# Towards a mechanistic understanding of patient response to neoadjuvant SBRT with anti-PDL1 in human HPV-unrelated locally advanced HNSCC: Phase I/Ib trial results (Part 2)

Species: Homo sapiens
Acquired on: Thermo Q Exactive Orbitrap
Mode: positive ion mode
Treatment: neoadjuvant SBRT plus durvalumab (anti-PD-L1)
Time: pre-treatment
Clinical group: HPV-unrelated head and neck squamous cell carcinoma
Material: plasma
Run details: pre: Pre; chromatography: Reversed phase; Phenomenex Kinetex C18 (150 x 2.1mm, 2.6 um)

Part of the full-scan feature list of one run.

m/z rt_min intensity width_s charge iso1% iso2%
140.082 3.03 5.7e4 2 - - -
179.093 3.03 2.5e4 2 - - -
122.071 3.03 1.8e4 6 - - -
161.082 3.03 1.5e4 4 - - -
136.087 3.03 1.4e4 9 - - -
228.196 3.03 1.2e4 16 1 21 -
152.082 3.03 8.6e3 3 - - -
98.071 3.03 8.3e3 3 - - -
244.191 3.03 6.9e3 3 - - -
120.056 3.03 6.7e3 3 - - -
149.082 3.03 6.0e3 3 - - -
142.123 3.03 2.7e3 23 - - -
261.130 3.03 1.8e3 9 - - -
469.388 3.04 1.3e4 3 1 29 -
548.359 3.04 1.7e3 4 - - -
192.138 3.04 2.3e3 20 - - -
116.071 3.04 1.5e3 4 - - -
285.334 3.04 1.4e3 4 - - -
188.979 3.04 1.4e3 2 - - -
85.067 3.04 1.3e3 5 - - -
242.284 3.04 1.2e3 4 - - -
525.374 3.05 3.8e4 11 - - -
768.553 3.05 1.3e4 13 - - -
866.540 3.05 4.9e3 12 - - -
369.297 3.05 4.6e3 5 - - -
540.446 3.05 4.3e3 4 - - -
760.640 3.05 3.9e3 6 - - -
375.214 3.05 2.6e3 4 - - -
272.258 3.05 1.7e3 3 - - -
666.603 3.05 1.6e3 5 - - -
144.838 3.05 1.6e3 10 - - -
733.556 3.05 1.5e3 4 - - -
273.167 3.05 1.4e3 2 - - -
771.607 3.05 1.3e3 4 - - -
604.311 3.06 2.6e3 5 - - -
858.596 3.06 1.9e3 3 - - -
180.138 3.06 1.3e3 4 - - -
334.310 3.07 2.7e3 5 - - -
162.907 3.07 2.6e3 4 - - -
98.919 3.07 2.2e3 5 - - -
